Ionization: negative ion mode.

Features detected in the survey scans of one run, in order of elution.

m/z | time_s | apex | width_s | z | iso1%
325.192 | 936 | 2.0e1 | 4 | - | -
118.904 | 936 | 1.5e1 | 7 | - | -
467.326 | 936 | 4.6e1 | 6 | - | -
483.343 | 936 | 2.8e1 | 7 | - | -
127.869 | 936 | 1.2e1 | 4 | - | -
957.582 | 936 | 1.2e1 | 5 | - | -
308.746 | 937 | 2.4e1 | 7 | - | -
1078.791 | 937 | 2.4e1 | 14 | - | -
495.104 | 937 | 2.6e1 | 6 | - | -
643.408 | 937 | 8.4e0 | 4 | - | -
495.324 | 938 | 3.6e1 | 6 | - | -
915.686 | 938 | 2.8e1 | 3 | - | -
845.615 | 938 | 2.5e1 | 4 | - | -
713.176 | 938 | 2.3e1 | 4 | - | -
713.496 | 938 | 2.1e1 | 9 | - | -
210.824 | 938 | 1.8e1 | 6 | - | -
701.497 | 939 | 1.3e1 | 3 | - | -
697.490 | 940 | 4.0e1 | 9 | - | -
425.272 | 940 | 3.2e1 | 7 | - | -
439.304 | 940 | 2.1e1 | 5 | - | -
249.144 | 940 | 1.2e1 | 6 | - | -
485.292 | 940 | 5.3e1 | 3 | - | -
199.807 | 940 | 2.7e1 | 2 | - | -
845.601 | 940 | 2.6e1 | 5 | - | -
711.511 | 940 | 2.3e1 | 9 | - | -
846.627 | 940 | 1.6e1 | 3 | - | -
926.220 | 940 | 1.5e1 | 3 | - | -
627.436 | 941 | 3.6e1 | 8 | - | -
667.518 | 941 | 2.7e1 | 5 | - | -
144.921 | 941 | 2.4e1 | 4 | - | -
917.686 | 941 | 1.8e1 | 5 | - | -
1028.552 | 941 | 1.6e1 | 5 | - | -
195.813 | 942 | 5.4e1 | 14 | - | -
719.546 | 942 | 1.7e1 | 4 | - | -
493.110 | 942 | 2.9e1 | 6 | - | -
168.840 | 942 | 2.8e1 | 4 | - | -
713.157 | 943 | 1.9e1 | 4 | - | -
306.748 | 943 | 1.3e1 | 6 | - | -
479.355 | 944 | 2.8e1 | 3 | - | -
199.854 | 944 | 6.0e1 | 6 | - | -
195.809 | 944 | 5.5e1 | 11 | - | -
697.503 | 944 | 3.9e1 | 6 | - | -
243.789 | 944 | 1.5e1 | 4 | - | -
218.823 | 944 | 1.2e1 | 3 | - | -
572.427 | 945 | 5.7e1 | 14 | - | -
669.493 | 945 | 4.1e1 | 6 | - | -
452.340 | 945 | 1.7e1 | 11 | - | -
943.705 | 945 | 1.7e1 | 9 | - | -
483.346 | 945 | 1.4e1 | 9 | - | -
918.680 | 945 | 1.3e1 | 4 | - | -
406.268 | 945 | 4.0e1 | 5 | - | -
889.712 | 945 | 3.2e1 | 4 | - | -
681.523 | 945 | 1.6e1 | 5 | - | -
628.435 | 945 | 1.5e1 | 6 | - | -
455.317 | 945 | 1.3e1 | 4 | - | -
164.837 | 946 | 2.6e1 | 15 | - | -
713.175 | 946 | 2.3e1 | 5 | - | -
759.605 | 946 | 1.6e1 | 5 | - | -
123.905 | 946 | 1.4e1 | 5 | - | -
495.103 | 947 | 3.7e1 | 10 | - | -
439.319 | 947 | 2.4e1 | 4 | - | -
153.868 | 947 | 2.3e1 | 6 | - | -
325.183 | 947 | 2.1e1 | 5 | - | -
199.849 | 947 | 6.2e1 | 21 | - | -
509.327 | 947 | 3.9e1 | 6 | - | -
1078.795 | 947 | 2.7e1 | 9 | - | -
407.267 | 947 | 2.2e1 | 5 | - | -
381.274 | 947 | 1.7e1 | 4 | - | -
125.875 | 947 | 1.5e1 | 5 | - | -
496.103 | 948 | 5.7e1 | 8 | - | -
572.436 | 948 | 5.4e1 | 6 | - | -
465.335 | 948 | 5.1e1 | 3 | - | -
915.680 | 948 | 3.7e1 | 4 | 1 | 87
483.329 | 948 | 1.8e1 | 5 | - | -
169.875 | 948 | 1.1e1 | 5 | - | -
1077.777 | 948 | 3.3e1 | 6 | - | -
208.825 | 948 | 2.2e1 | 6 | - | -
698.507 | 948 | 2.0e1 | 5 | - | -
118.929 | 948 | 1.6e1 | 3 | - | -
308.747 | 948 | 1.4e1 | 4 | - | -
403.175 | 948 | 1.4e1 | 4 | - | -
935.657 | 948 | 8.1e0 | 3 | - | -
144.918 | 949 | 2.7e1 | 7 | - | -
321.212 | 949 | 1.6e1 | 5 | - | -
217.854 | 949 | 1.1e1 | 7 | - | -
101.932 | 949 | 3.5e1 | 24 | - | -
208.819 | 949 | 1.5e1 | 3 | - | -
587.490 | 949 | 1.2e1 | 4 | - | -
510.325 | 949 | 9.1e0 | 2 | - | -
451.328 | 950 | 6.0e1 | 8 | - | -
355.154 | 950 | 5.8e1 | 4 | - | -
669.509 | 950 | 4.3e1 | 4 | - | -
627.429 | 950 | 3.3e1 | 5 | - | -
374.132 | 950 | 2.5e1 | 4 | - | -
485.278 | 950 | 4.4e1 | 6 | - | -
125.929 | 950 | 3.5e1 | 21 | - | -
702.518 | 950 | 2.3e1 | 5 | - | -
407.272 | 950 | 1.7e1 | 3 | - | -
465.329 | 951 | 5.5e1 | 4 | 1 | 39
355.162 | 951 | 4.7e1 | 5 | - | -
481.335 | 951 | 4.7e1 | 4 | - | -
573.436 | 951 | 4.6e1 | 8 | - | -
613.409 | 951 | 4.5e1 | 7 | - | -
977.705 | 951 | 4.2e1 | 6 | 1 | 91
357.155 | 951 | 3.5e1 | 4 | - | -
374.127 | 951 | 2.4e1 | 4 | - | -
497.109 | 951 | 1.7e1 | 3 | - | -
132.867 | 951 | 1.4e1 | 5 | - | -
461.367 | 951 | 1.1e1 | 4 | - | -
699.497 | 951 | 3.1e1 | 4 | 1 | 55
889.686 | 951 | 3.0e1 | 5 | - | -
395.253 | 951 | 2.5e1 | 5 | - | -
172.836 | 951 | 2.4e1 | 7 | - | -
153.870 | 951 | 2.2e1 | 10 | - | -
925.654 | 951 | 1.4e1 | 5 | - | -
918.654 | 951 | 1.3e1 | 5 | - | -
845.605 | 952 | 4.2e1 | 10 | - | -
293.173 | 952 | 3.4e1 | 8 | - | -
114.932 | 952 | 1.9e1 | 5 | - | -
1064.766 | 952 | 2.0e1 | 4 | - | -
926.241 | 953 | 2.2e1 | 5 | - | -
889.700 | 953 | 3.0e1 | 5 | - | -
929.693 | 953 | 2.7e1 | 3 | - | -
155.871 | 953 | 8.8e0 | 3 | - | -
701.513 | 954 | 5.3e1 | 10 | - | -
221.840 | 954 | 3.6e1 | 10 | - | -
1027.544 | 954 | 2.4e1 | 3 | - | -
925.242 | 954 | 2.9e1 | 6 | - | -
523.323 | 954 | 1.5e1 | 4 | - | -
492.109 | 955 | 5.5e1 | 22 | - | -
495.335 | 955 | 4.7e1 | 5 | - | -
793.605 | 955 | 1.4e1 | 4 | - | -
216.852 | 955 | 2.1e1 | 5 | - | -
727.523 | 955 | 1.0e1 | 6 | - | -
221.846 | 956 | 3.9e1 | 7 | - | -
216.856 | 956 | 1.8e1 | 5 | - | -
200.856 | 956 | 5.7e1 | 13 | - | -
915.672 | 956 | 5.0e1 | 8 | - | -
1077.798 | 956 | 4.2e1 | 7 | - | -
125.875 | 956 | 1.9e1 | 9 | - | -
714.507 | 956 | 1.4e1 | 5 | - | -
494.112 | 957 | 4.1e1 | 4 | - | -
1078.778 | 957 | 3.3e1 | 7 | - | -
127.873 | 957 | 1.9e1 | 7 | - | -
977.691 | 957 | 5.7e1 | 5 | - | -
916.702 | 957 | 3.6e1 | 7 | - | -
293.178 | 957 | 3.4e1 | 5 | - | -
496.350 | 957 | 1.8e1 | 5 | - | -
1035.765 | 958 | 1.7e1 | 3 | - | -
715.492 | 958 | 1.6e1 | 4 | - | -
466.339 | 958 | 2.8e1 | 6 | - | -
134.861 | 958 | 2.0e1 | 10 | - | -
172.830 | 958 | 1.7e1 | 5 | - | -
201.800 | 959 | 1.7e1 | 9 | - | -
141.871 | 959 | 1.3e1 | 4 | - | -
481.327 | 959 | 4.8e1 | 11 | - | -
1077.776 | 959 | 3.8e1 | 7 | - | -
1079.760 | 959 | 2.1e1 | 3 | - | -
243.788 | 959 | 1.5e1 | 3 | - | -
199.854 | 960 | 3.9e1 | 6 | - | -
113.925 | 960 | 3.0e1 | 23 | - | -
523.348 | 960 | 2.7e1 | 7 | - | -
132.869 | 960 | 2.4e1 | 15 | - | -
574.427 | 960 | 2.0e1 | 4 | - | -
123.904 | 960 | 1.3e1 | 3 | - | -
489.416 | 960 | 8.1e0 | 4 | - | -
873.692 | 960 | 3.0e1 | 4 | - | -
943.675 | 961 | 2.3e1 | 3 | - | -
136.891 | 961 | 5.8e1 | 56 | - | -
669.510 | 961 | 4.9e1 | 10 | - | -
325.186 | 961 | 2.5e1 | 4 | - | -
833.619 | 961 | 1.3e1 | 3 | - | -
931.695 | 962 | 2.6e1 | 4 | - | -
153.873 | 962 | 2.5e1 | 7 | - | -
919.661 | 962 | 1.9e1 | 3 | - | -
168.842 | 963 | 1.7e1 | 5 | - | -
1049.782 | 963 | 1.6e1 | 6 | - | -
780.362 | 963 | 3.1e1 | 5 | - | -
321.218 | 963 | 2.4e1 | 7 | - | -
681.533 | 963 | 2.2e1 | 4 | - | -
496.105 | 963 | 1.8e1 | 5 | - | -
135.897 | 963 | 1.5e1 | 3 | - | -
1028.549 | 964 | 3.7e1 | 3 | - | -
201.851 | 964 | 2.1e1 | 5 | - | -
645.527 | 964 | 1.1e1 | 4 | - | -
424.380 | 965 | 5.7e1 | 6 | - | -
977.711 | 965 | 5.6e1 | 8 | - | -
915.690 | 965 | 5.2e1 | 7 | - | -
697.501 | 965 | 5.0e1 | 7 | - | -
807.402 | 965 | 1.5e1 | 4 | - | -
465.344 | 965 | 6.1e1 | 4 | - | -
904.669 | 965 | 5.1e1 | 6 | - | -
1077.776 | 965 | 4.9e1 | 7 | - | -
125.926 | 965 | 2.7e1 | 4 | - | -
695.533 | 965 | 2.1e1 | 4 | - | -
699.505 | 966 | 3.8e1 | 3 | - | -
713.492 | 966 | 3.3e1 | 9 | 1 | 66
407.264 | 966 | 2.3e1 | 4 | - | -
742.472 | 966 | 2.3e1 | 4 | - | -
132.866 | 966 | 2.3e1 | 4 | - | -
